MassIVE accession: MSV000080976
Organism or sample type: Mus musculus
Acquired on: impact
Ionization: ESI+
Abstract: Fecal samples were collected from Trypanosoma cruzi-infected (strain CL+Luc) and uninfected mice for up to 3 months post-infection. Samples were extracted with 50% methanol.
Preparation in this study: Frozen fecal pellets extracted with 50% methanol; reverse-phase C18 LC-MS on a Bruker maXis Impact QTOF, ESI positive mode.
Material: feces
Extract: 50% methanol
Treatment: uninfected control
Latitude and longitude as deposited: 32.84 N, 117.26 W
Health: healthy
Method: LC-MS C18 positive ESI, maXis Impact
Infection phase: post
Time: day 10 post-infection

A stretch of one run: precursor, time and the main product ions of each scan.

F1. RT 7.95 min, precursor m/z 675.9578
peakList = {674.414: 18, 672.946: 25, 672.451: 42, 649.932: 24, 649.432: 18, 545.373: 23, 521.288: 16, 463.256: 25, 389.253: 18, 387.232: 16, 331.208: 20, 325.188: 16, 175.137: 59, 157.111: 28, 117.095: 100, 103.044: 24, 99.085: 30, 87.049: 31}

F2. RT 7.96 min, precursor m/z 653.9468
peakList = {651.388: 42, 650.424: 42, 627.932: 34, 627.418: 37, 620.918: 28, 594.362: 26, 593.351: 39, 535.309: 25, 477.267: 31, 447.296: 28, 419.229: 31, 389.254: 31, 233.182: 53, 205.109: 27, 175.137: 90, 117.095: 100, 108.091: 23, 103.044: 31}

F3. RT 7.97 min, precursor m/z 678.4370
peakList = {678.436: 100, 675.433: 1, 649.930: 1, 649.437: 2, 642.420: 2, 637.375: 2, 579.342: 2, 521.299: 1, 405.209: 2, 389.253: 1, 255.160: 1, 233.179: 1, 186.127: 2, 175.136: 3, 157.105: 2, 117.095: 4, 103.046: 1, 99.082: 1}

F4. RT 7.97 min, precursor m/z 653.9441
peakList = {652.395: 21, 651.394: 54, 650.438: 22, 627.912: 23, 627.416: 27, 593.344: 25, 477.265: 33, 419.227: 25, 361.187: 37, 331.208: 28, 233.176: 22, 175.137: 87, 157.109: 23, 147.067: 16, 117.096: 100, 115.079: 23, 103.044: 23, 99.087: 27}

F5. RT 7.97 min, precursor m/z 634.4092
peakList = {634.410: 100, 631.454: 1, 631.377: 1, 607.368: 2, 605.405: 2, 549.325: 1, 491.287: 2, 433.238: 2, 375.205: 2, 233.184: 1, 199.027: 1, 175.135: 3, 157.128: 2, 117.096: 3, 115.079: 2, 103.044: 1, 99.087: 2, 87.051: 1}

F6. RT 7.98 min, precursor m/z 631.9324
peakList = {630.385: 39, 628.418: 40, 607.368: 55, 605.903: 58, 605.402: 47, 491.287: 87, 433.241: 44, 375.203: 67, 337.242: 33, 233.180: 58, 199.025: 46, 186.127: 47, 175.136: 65, 157.108: 60, 117.095: 100, 115.081: 39, 103.044: 39, 81.035: 34}

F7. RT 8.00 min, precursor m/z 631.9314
peakList = {628.425: 37, 607.366: 46, 605.910: 39, 605.412: 56, 598.406: 33, 549.326: 46, 491.295: 47, 487.331: 29, 433.245: 41, 389.250: 64, 375.200: 49, 313.203: 31, 291.218: 29, 233.183: 28, 175.135: 67, 157.107: 31, 117.095: 100, 115.077: 30}

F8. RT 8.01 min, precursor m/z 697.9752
peakList = {695.475: 21, 694.971: 36, 694.464: 100, 693.961: 23, 681.392: 18, 671.446: 15, 623.359: 17, 314.088: 15, 175.140: 19, 131.072: 26, 117.096: 27, 103.045: 17}

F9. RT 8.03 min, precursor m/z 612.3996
peakList = {612.397: 100, 583.902: 3, 583.402: 5, 313.203: 6, 279.234: 3, 175.136: 5, 131.075: 3, 117.096: 5}

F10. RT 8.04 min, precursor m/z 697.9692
peakList = {696.433: 67, 695.459: 34, 694.968: 74, 694.461: 100, 175.134: 48, 131.073: 73, 117.096: 36, 115.080: 34, 103.043: 36}

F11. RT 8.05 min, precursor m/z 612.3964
peakList = {612.397: 100, 593.392: 3, 584.403: 3, 583.900: 4, 583.393: 5, 505.300: 3, 447.256: 3, 389.220: 3, 313.200: 3, 279.233: 2, 175.136: 4, 131.074: 3}

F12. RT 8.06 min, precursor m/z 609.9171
peakList = {607.047: 59, 583.903: 57, 583.401: 54, 576.378: 57, 389.252: 55, 331.183: 56, 175.138: 43, 117.095: 100}

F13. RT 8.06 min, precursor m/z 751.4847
peakList = {751.482: 100, 748.482: 3, 715.476: 3, 667.394: 3, 377.178: 3, 233.175: 3, 177.121: 3, 175.135: 4, 131.072: 4, 117.095: 5, 115.081: 3, 108.089: 3, 103.082: 3, 103.042: 3}

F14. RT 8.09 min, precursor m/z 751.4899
peakList = {751.485: 100, 749.496: 2, 748.500: 2, 725.428: 3, 722.487: 2, 667.384: 2, 505.331: 2, 493.263: 2, 435.221: 2, 389.253: 2, 233.177: 2, 215.146: 2, 175.136: 7, 157.126: 2, 157.109: 2, 117.095: 9, 115.079: 2, 99.085: 2}

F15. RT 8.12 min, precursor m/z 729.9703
peakList = {729.974: 100, 681.409: 2, 565.323: 2, 507.279: 2, 449.239: 2, 447.296: 2, 391.200: 2, 389.254: 2, 333.150: 2, 313.203: 3, 291.223: 2, 233.178: 5, 186.129: 5, 175.137: 5, 157.107: 2, 117.096: 8, 115.079: 2, 103.044: 2}

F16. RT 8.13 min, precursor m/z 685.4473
peakList = {685.445: 100, 651.388: 1, 593.347: 2, 535.309: 2, 477.264: 2, 419.230: 2, 389.250: 2, 313.202: 1, 233.178: 2, 175.135: 5, 157.126: 2, 157.108: 2, 147.072: 1, 131.075: 2, 117.095: 4, 103.044: 3, 99.087: 2, 87.049: 2}

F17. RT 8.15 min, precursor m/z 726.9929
peakList = {724.485: 25, 723.988: 87, 723.484: 100, 722.993: 21, 693.961: 14, 681.400: 24, 623.361: 22, 507.276: 20, 391.201: 18, 331.210: 15, 235.120: 16, 233.178: 18, 207.127: 14, 175.137: 42, 158.082: 23, 157.125: 18, 117.095: 55, 115.080: 17}

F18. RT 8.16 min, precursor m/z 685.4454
peakList = {685.444: 100, 656.948: 2, 656.437: 2, 651.406: 2, 593.359: 2, 477.268: 2, 447.297: 2, 419.229: 1, 389.249: 2, 313.206: 2, 233.177: 2, 175.137: 4, 157.107: 2, 117.095: 3, 115.080: 2, 108.090: 1, 103.044: 2, 99.085: 1}

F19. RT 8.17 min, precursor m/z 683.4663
peakList = {656.952: 24, 656.441: 22, 651.388: 27, 593.354: 35, 535.311: 37, 505.343: 28, 477.270: 39, 447.294: 33, 419.231: 19, 389.254: 63, 244.176: 20, 230.139: 20, 175.137: 66, 157.105: 24, 117.096: 100, 115.083: 18, 103.043: 29, 87.049: 17}

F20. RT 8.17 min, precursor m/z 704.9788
peakList = {701.968: 43, 701.475: 100, 695.406: 23, 678.453: 26, 637.375: 25, 579.332: 37, 521.293: 25, 463.252: 31, 405.212: 26, 347.167: 19, 291.226: 19, 233.177: 30, 186.127: 56, 175.136: 48, 117.095: 48, 108.093: 23, 99.086: 25, 87.049: 29}

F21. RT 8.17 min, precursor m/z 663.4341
peakList = {663.431: 100, 634.932: 2, 634.438: 2, 627.423: 2, 607.364: 2, 491.281: 2, 433.241: 2, 389.252: 2, 375.197: 2, 233.174: 2, 186.126: 2, 175.139: 3, 157.122: 2, 157.109: 2, 117.095: 3, 108.090: 2, 103.042: 1, 101.099: 1}

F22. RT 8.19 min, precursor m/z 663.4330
peakList = {663.432: 100, 634.436: 2, 607.353: 1, 491.279: 3, 447.294: 2, 433.241: 1, 375.206: 2, 331.210: 1, 255.157: 1, 233.176: 2, 215.148: 2, 186.130: 2, 179.101: 2, 175.137: 4, 157.127: 1, 157.108: 2, 117.096: 4, 103.042: 1}

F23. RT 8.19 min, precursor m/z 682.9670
peakList = {680.464: 26, 679.948: 46, 679.451: 73, 679.397: 25, 656.436: 34, 651.381: 33, 593.351: 50, 477.271: 29, 447.299: 33, 419.229: 33, 389.250: 48, 331.213: 33, 233.177: 49, 186.129: 43, 175.135: 92, 157.126: 42, 117.095: 100, 103.044: 31}

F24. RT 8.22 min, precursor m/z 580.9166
peakList = {563.370: 30, 505.339: 82, 484.301: 40, 447.295: 62, 389.254: 85, 175.138: 65, 133.089: 31, 117.095: 100, 99.084: 29}

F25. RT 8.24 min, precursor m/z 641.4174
peakList = {641.419: 100, 639.392: 2, 613.409: 2, 612.923: 3, 612.411: 5, 582.049: 2, 581.730: 3, 581.382: 2, 447.294: 2, 157.112: 2, 117.094: 2}

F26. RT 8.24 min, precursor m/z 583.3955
peakList = {583.394: 100, 505.341: 4, 447.293: 12, 426.262: 5, 389.255: 5, 371.241: 4, 331.212: 4, 313.202: 5, 233.178: 4, 133.085: 4, 117.095: 11}

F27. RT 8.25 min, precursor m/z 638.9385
peakList = {636.416: 43, 636.062: 35, 612.920: 56, 612.416: 54, 582.380: 41, 581.386: 71, 447.259: 57, 175.137: 80, 131.076: 53, 117.096: 100}

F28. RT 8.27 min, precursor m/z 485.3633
peakList = {485.361: 100, 483.377: 14}

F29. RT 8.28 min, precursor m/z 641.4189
peakList = {641.421: 100, 621.386: 2, 612.908: 5, 612.422: 4, 564.342: 2, 563.349: 2, 505.294: 2, 447.298: 2, 447.262: 3, 331.171: 2, 313.200: 2, 175.136: 3, 133.090: 4, 117.095: 4, 117.058: 2}

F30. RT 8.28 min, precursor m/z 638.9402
peakList = {637.305: 32, 635.930: 29, 635.432: 64, 635.399: 43, 621.380: 29, 612.925: 55, 612.435: 50, 581.242: 72, 563.341: 28, 393.094: 49, 389.221: 33, 175.134: 37, 157.106: 54, 117.095: 100, 115.081: 37, 108.090: 28, 99.083: 30, 87.048: 28}

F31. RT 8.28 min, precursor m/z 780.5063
peakList = {780.506: 100, 725.439: 2, 667.382: 2, 609.343: 4, 551.302: 3, 447.291: 2, 435.213: 3, 371.240: 2, 313.202: 2, 255.163: 2, 233.177: 5, 186.128: 3, 180.093: 2, 175.135: 6, 157.129: 3, 157.107: 4, 117.096: 12, 87.051: 2}

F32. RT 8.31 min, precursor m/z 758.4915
peakList = {758.492: 100, 740.445: 2, 739.447: 3, 681.403: 2, 507.281: 2, 505.339: 2, 449.237: 3, 447.298: 3, 391.194: 2, 331.209: 3, 313.199: 2, 233.178: 3, 186.129: 3, 175.136: 9, 158.080: 2, 157.108: 3, 117.096: 8, 99.084: 2}

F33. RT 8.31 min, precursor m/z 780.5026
peakList = {780.506: 100, 726.425: 2, 725.425: 3, 667.399: 3, 609.347: 5, 551.314: 2, 505.341: 2, 493.261: 3, 447.294: 5, 389.254: 4, 313.204: 3, 233.172: 4, 186.125: 3, 175.136: 5, 157.125: 3, 131.074: 2, 117.095: 12, 99.087: 2}

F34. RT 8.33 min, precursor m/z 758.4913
peakList = {758.493: 100, 739.439: 2, 681.400: 3, 623.367: 3, 447.295: 2, 391.194: 3, 389.254: 4, 333.153: 3, 313.201: 3, 233.179: 4, 186.128: 6, 175.136: 6, 157.124: 2, 157.109: 2, 117.096: 7, 115.079: 2, 108.089: 2, 99.086: 2}

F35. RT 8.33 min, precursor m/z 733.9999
peakList = {730.479: 38, 695.419: 30, 637.374: 31, 521.289: 26, 463.261: 25, 447.295: 30, 405.210: 52, 389.250: 29, 313.203: 22, 233.179: 45, 186.130: 42, 175.135: 100, 157.128: 43, 157.108: 22, 117.095: 72, 115.078: 56, 103.045: 27, 99.085: 42}

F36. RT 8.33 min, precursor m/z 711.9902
peakList = {710.439: 21, 709.443: 32, 708.971: 30, 708.477: 21, 651.390: 27, 477.270: 22, 447.294: 30, 419.226: 34, 390.256: 20, 389.253: 40, 331.207: 21, 233.178: 51, 186.128: 21, 175.137: 76, 157.122: 31, 131.073: 22, 117.095: 100, 87.050: 23}

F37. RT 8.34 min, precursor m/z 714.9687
peakList = {714.967: 100, 713.442: 2, 710.428: 2, 709.434: 4, 651.401: 2, 593.349: 3, 535.310: 2, 477.265: 4, 447.300: 3, 419.230: 5, 389.248: 3, 371.240: 2, 233.178: 4, 175.137: 5, 157.109: 4, 117.095: 9, 108.088: 2, 81.036: 2}

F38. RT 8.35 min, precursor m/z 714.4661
peakList = {714.466: 100, 709.430: 3, 685.955: 1, 685.461: 1, 651.389: 1, 593.355: 2, 535.302: 2, 477.270: 2, 447.288: 1, 419.230: 2, 389.255: 3, 233.178: 3, 186.128: 1, 175.136: 4, 157.108: 2, 147.071: 2, 117.096: 7, 115.081: 1}

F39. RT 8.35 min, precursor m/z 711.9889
peakList = {709.436: 44, 708.471: 64, 685.471: 39, 651.390: 33, 593.358: 36, 535.312: 23, 389.255: 52, 361.188: 37, 331.207: 43, 233.177: 43, 186.128: 23, 175.138: 90, 157.126: 58, 157.108: 23, 117.095: 100, 103.044: 25, 99.084: 24, 59.057: 23}

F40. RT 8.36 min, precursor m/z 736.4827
peakList = {736.479: 100, 695.417: 3, 637.373: 2, 579.341: 3, 463.252: 4, 447.294: 3, 389.254: 2, 313.200: 2, 233.175: 4, 215.148: 2, 186.128: 3, 175.136: 5, 157.108: 3, 117.094: 8, 108.090: 2, 103.043: 2, 99.085: 2, 87.051: 2}

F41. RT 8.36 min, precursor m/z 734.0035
peakList = {731.491: 20, 730.993: 35, 730.487: 72, 729.987: 25, 707.480: 20, 638.383: 27, 505.328: 25, 371.245: 20, 347.168: 27, 313.199: 22, 306.284: 19, 233.178: 35, 186.127: 20, 175.137: 42, 157.126: 20, 117.096: 100, 103.044: 17, 87.047: 18}

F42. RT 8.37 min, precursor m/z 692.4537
peakList = {692.453: 100, 665.414: 3, 663.951: 2, 663.456: 1, 607.364: 2, 491.282: 3, 447.294: 3, 433.240: 2, 389.251: 2, 375.201: 3, 371.242: 2, 233.175: 3, 186.129: 2, 175.136: 6, 157.127: 2, 117.096: 7, 115.082: 3, 103.045: 2}

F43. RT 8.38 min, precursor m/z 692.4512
peakList = {692.452: 100, 689.432: 3, 665.410: 3, 663.453: 2, 607.369: 4, 549.323: 3, 505.334: 2, 491.286: 3, 447.292: 2, 389.250: 4, 331.212: 2, 313.199: 2, 186.129: 2, 175.136: 4, 157.126: 2, 157.107: 3, 117.097: 4, 89.065: 2}

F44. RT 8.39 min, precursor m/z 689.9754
peakList = {686.437: 29, 664.454: 29, 630.418: 33, 607.365: 40, 491.280: 37, 447.296: 44, 433.242: 30, 375.194: 23, 371.243: 27, 313.201: 24, 233.181: 33, 186.129: 29, 175.135: 100, 157.106: 26, 133.088: 25, 117.095: 92, 115.080: 36, 103.046: 39}

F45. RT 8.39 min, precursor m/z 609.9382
peakList = {607.400: 29, 607.056: 35, 606.722: 42, 606.386: 35, 563.384: 41, 505.338: 44, 448.296: 17, 447.295: 31, 390.258: 17, 389.255: 44, 370.357: 30, 369.355: 100, 331.216: 23, 233.175: 21, 203.181: 17, 175.140: 29, 157.108: 20, 117.095: 54}

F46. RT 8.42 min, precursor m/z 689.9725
peakList = {686.464: 32, 665.417: 37, 663.958: 39, 663.444: 31, 635.423: 31, 607.362: 47, 491.282: 34, 389.257: 71, 375.201: 35, 313.208: 31, 233.179: 50, 175.137: 100, 157.115: 33, 133.090: 46, 117.096: 58, 115.078: 33, 99.085: 28, 81.035: 29}

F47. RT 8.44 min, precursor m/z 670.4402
peakList = {670.440: 100, 641.437: 3, 621.406: 3, 563.341: 3, 505.303: 2, 447.283: 4, 389.241: 4, 313.207: 2, 233.181: 2, 186.126: 2, 175.136: 2, 157.123: 2, 117.095: 6, 117.060: 4, 99.084: 2}

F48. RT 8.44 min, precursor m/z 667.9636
peakList = {666.100: 22, 665.429: 65, 665.098: 74, 664.763: 100, 664.454: 25, 641.928: 34, 505.335: 23, 505.299: 28, 447.265: 30, 389.254: 25, 389.220: 20, 175.137: 65, 157.110: 32, 117.095: 62, 115.081: 25}

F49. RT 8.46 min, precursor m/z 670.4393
peakList = {670.439: 100, 642.441: 3, 641.935: 2, 621.377: 3, 563.337: 3, 505.294: 2, 489.561: 2, 448.266: 2, 447.288: 3, 447.259: 2, 389.222: 2, 255.160: 1, 177.121: 2, 175.136: 3, 157.124: 2, 117.097: 4, 117.059: 1, 87.050: 2}

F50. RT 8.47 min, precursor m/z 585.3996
peakList = {585.391: 76, 583.391: 69, 582.392: 45, 582.044: 33, 505.340: 43, 495.271: 30, 491.302: 32, 447.296: 100, 437.234: 32, 389.250: 40, 375.226: 36, 331.211: 44, 313.197: 51, 177.116: 31, 133.088: 41, 117.093: 64}

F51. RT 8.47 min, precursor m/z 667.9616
peakList = {666.100: 15, 665.762: 17, 665.438: 71, 665.096: 100, 664.765: 80, 664.462: 21, 641.941: 21, 641.438: 30, 610.737: 12, 447.297: 14, 447.260: 22, 233.182: 18, 175.136: 27, 157.126: 14, 157.106: 15, 117.095: 25, 117.058: 17, 99.085: 12}

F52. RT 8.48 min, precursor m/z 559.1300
peakList = {559.132: 100, 557.363: 57, 505.338: 7, 447.299: 10, 389.244: 7, 357.066: 13, 356.069: 5, 301.066: 15, 300.063: 5, 287.008: 7, 285.014: 6, 227.044: 5, 225.053: 8, 224.066: 7, 223.069: 12, 157.128: 6, 117.093: 7, 115.080: 5}

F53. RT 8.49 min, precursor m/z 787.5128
peakList = {787.512: 100, 739.441: 3, 681.401: 4, 623.362: 2, 505.339: 3, 447.292: 2, 389.255: 2, 371.244: 3, 333.152: 2, 331.215: 2, 313.202: 2, 233.178: 2, 186.129: 6, 175.136: 7, 157.107: 4, 117.095: 5, 99.085: 2, 87.050: 2}

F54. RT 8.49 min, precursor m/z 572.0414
peakList = {572.037: 100, 569.686: 7, 569.362: 7, 567.346: 6, 563.378: 11, 506.340: 6, 505.340: 6, 451.256: 6, 447.295: 14, 393.208: 6, 389.251: 13, 371.244: 7, 313.190: 6, 233.174: 6, 184.891: 6, 157.103: 6, 117.096: 16, 115.080: 6}

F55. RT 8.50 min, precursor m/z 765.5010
peakList = {765.499: 100, 753.460: 4, 637.376: 4, 521.297: 2, 505.335: 4, 463.247: 2, 447.294: 3, 405.210: 2, 389.252: 2, 331.208: 3, 233.178: 4, 186.126: 3, 175.136: 6, 157.124: 2, 117.095: 10, 115.079: 2, 103.044: 3, 99.085: 3}

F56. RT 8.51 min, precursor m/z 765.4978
peakList = {765.500: 100, 753.453: 4, 736.495: 2, 695.413: 3, 637.384: 3, 579.328: 2, 521.293: 2, 447.294: 3, 405.209: 2, 389.252: 4, 331.209: 2, 233.178: 3, 186.127: 3, 175.136: 3, 157.108: 3, 117.095: 6, 103.045: 3, 99.085: 4}

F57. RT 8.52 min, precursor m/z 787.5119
peakList = {787.510: 100, 739.443: 4, 681.404: 3, 623.359: 3, 507.273: 3, 505.334: 3, 449.241: 4, 447.293: 4, 389.256: 4, 331.214: 2, 233.180: 4, 186.126: 3, 175.136: 10, 157.127: 3, 157.109: 3, 117.094: 8, 115.080: 2, 99.085: 5}

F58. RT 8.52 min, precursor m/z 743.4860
peakList = {743.486: 100, 709.438: 4, 651.388: 4, 593.348: 2, 535.305: 3, 505.333: 3, 477.273: 3, 447.295: 2, 419.225: 3, 389.243: 2, 313.200: 2, 205.113: 3, 186.129: 4, 175.137: 6, 157.108: 2, 117.096: 8, 103.045: 2, 99.084: 3}

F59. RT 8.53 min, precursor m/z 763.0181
peakList = {760.017: 30, 759.514: 22, 754.463: 22, 753.459: 22, 736.488: 22, 695.412: 31, 637.377: 24, 579.329: 33, 563.375: 22, 447.291: 25, 405.208: 24, 389.250: 34, 233.181: 44, 186.124: 30, 175.134: 38, 157.112: 34, 117.095: 100, 99.083: 19}

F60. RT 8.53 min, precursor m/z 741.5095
peakList = {738.495: 19, 737.992: 19, 709.432: 46, 651.392: 36, 593.350: 46, 477.267: 41, 447.293: 29, 419.228: 37, 389.255: 39, 186.125: 25, 175.135: 74, 157.124: 32, 137.110: 19, 117.094: 100, 108.091: 39, 103.043: 43, 99.085: 28, 87.049: 29}

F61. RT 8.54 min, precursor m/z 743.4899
peakList = {743.487: 100, 709.441: 4, 651.388: 2, 593.351: 3, 535.315: 3, 505.338: 2, 447.291: 4, 419.225: 2, 389.249: 4, 361.188: 3, 331.208: 2, 313.201: 2, 233.177: 3, 186.127: 3, 175.136: 4, 157.126: 4, 157.109: 3, 117.095: 6}

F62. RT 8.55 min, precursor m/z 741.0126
peakList = {738.495: 31, 738.000: 43, 737.499: 80, 709.429: 32, 651.388: 49, 593.355: 37, 477.266: 40, 419.229: 30, 389.255: 32, 361.185: 41, 233.180: 53, 197.119: 29, 175.138: 61, 117.095: 100, 115.079: 29, 108.090: 33, 103.043: 40, 99.085: 56}

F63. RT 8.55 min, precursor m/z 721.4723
peakList = {721.475: 100, 719.116: 2, 718.453: 2, 665.404: 3, 607.374: 3, 549.326: 3, 505.338: 3, 491.292: 2, 433.243: 2, 389.243: 3, 375.206: 2, 291.221: 2, 186.128: 3, 175.137: 6, 157.126: 3, 117.095: 5, 115.080: 2, 103.045: 4}

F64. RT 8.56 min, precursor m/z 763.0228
peakList = {760.519: 19, 760.016: 51, 759.512: 100, 759.011: 24, 753.461: 16, 579.336: 16, 463.256: 18, 405.214: 17, 291.218: 21, 233.178: 33, 215.147: 20, 186.124: 21, 175.137: 40, 157.107: 25, 117.095: 39, 115.080: 20, 103.044: 20, 99.085: 25}

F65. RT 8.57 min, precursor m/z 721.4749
peakList = {721.475: 100, 718.480: 2, 665.415: 3, 607.363: 2, 549.336: 2, 491.278: 2, 447.293: 3, 389.252: 2, 375.203: 3, 371.245: 2, 331.212: 2, 233.178: 2, 215.151: 2, 186.127: 2, 175.137: 5, 117.097: 5, 103.043: 2, 99.084: 3}

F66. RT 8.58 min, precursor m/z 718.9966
peakList = {692.470: 34, 665.405: 44, 608.374: 42, 607.369: 37, 563.380: 29, 505.337: 26, 491.286: 44, 433.244: 35, 389.250: 56, 233.179: 72, 186.130: 46, 175.138: 100, 161.085: 45, 157.125: 48, 157.108: 28, 117.095: 83, 103.043: 57, 99.084: 42}

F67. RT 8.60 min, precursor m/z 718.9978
peakList = {715.978: 27, 715.483: 60, 692.959: 26, 665.404: 37, 659.108: 28, 607.375: 24, 505.338: 33, 491.285: 41, 433.236: 25, 389.258: 48, 331.211: 25, 308.299: 25, 233.179: 40, 175.137: 96, 157.122: 45, 117.096: 100, 108.091: 25, 99.085: 38}

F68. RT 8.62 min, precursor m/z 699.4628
peakList = {699.460: 100, 697.424: 2, 679.427: 3, 670.460: 3, 621.384: 3, 505.330: 3, 505.300: 3, 447.290: 4, 389.254: 3, 389.217: 2, 331.213: 2, 306.284: 2, 175.136: 5, 166.095: 2, 157.106: 2, 117.095: 5, 117.057: 2, 81.038: 2}

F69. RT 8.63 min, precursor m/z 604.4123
peakList = {604.408: 45, 601.377: 30, 563.375: 24, 505.337: 57, 495.271: 31, 491.300: 24, 462.789: 26, 447.289: 59, 437.238: 28, 404.239: 30, 389.252: 50, 313.202: 27, 233.178: 48, 188.108: 32, 175.137: 55, 133.092: 28, 117.096: 100, 115.080: 44}

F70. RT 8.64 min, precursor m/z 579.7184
peakList = {577.708: 34, 577.386: 57, 577.044: 100, 576.711: 90, 537.294: 17, 505.333: 23, 447.291: 31, 429.286: 20, 396.228: 16, 389.255: 54, 371.244: 27, 363.167: 19, 331.214: 18, 313.200: 20, 175.136: 25, 157.127: 22, 117.096: 16, 115.079: 15}

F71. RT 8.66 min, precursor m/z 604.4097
peakList = {601.717: 43, 601.052: 72, 563.394: 36, 520.327: 40, 505.339: 51, 491.303: 47, 462.285: 42, 447.299: 89, 437.234: 81, 433.262: 57, 389.253: 93, 371.233: 39, 331.214: 56, 313.202: 69, 177.114: 36, 175.136: 52, 117.096: 100, 89.065: 49}

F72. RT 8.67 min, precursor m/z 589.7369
peakList = {587.553: 37, 586.711: 52, 567.337: 54, 563.382: 42, 509.292: 37, 505.331: 73, 498.317: 45, 447.295: 66, 411.250: 56, 393.213: 67, 389.258: 100, 371.246: 36, 331.211: 36, 313.196: 40, 175.136: 55, 117.096: 90, 115.080: 40, 99.084: 41}

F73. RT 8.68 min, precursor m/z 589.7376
peakList = {586.717: 44, 567.338: 60, 563.376: 59, 509.294: 76, 505.337: 67, 451.256: 65, 448.303: 46, 447.292: 49, 440.272: 40, 411.252: 44, 393.212: 81, 389.257: 58, 371.237: 52, 331.216: 41, 313.203: 83, 175.139: 49, 117.094: 100, 115.079: 50}

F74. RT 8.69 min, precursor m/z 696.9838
peakList = {694.457: 28, 693.475: 100, 679.426: 35, 670.456: 36, 640.085: 22, 639.427: 26, 564.347: 17, 563.371: 20, 505.297: 28, 447.279: 19, 389.252: 34, 331.207: 17, 175.137: 43, 117.095: 72, 117.060: 22, 115.079: 18, 99.084: 17, 87.051: 24}
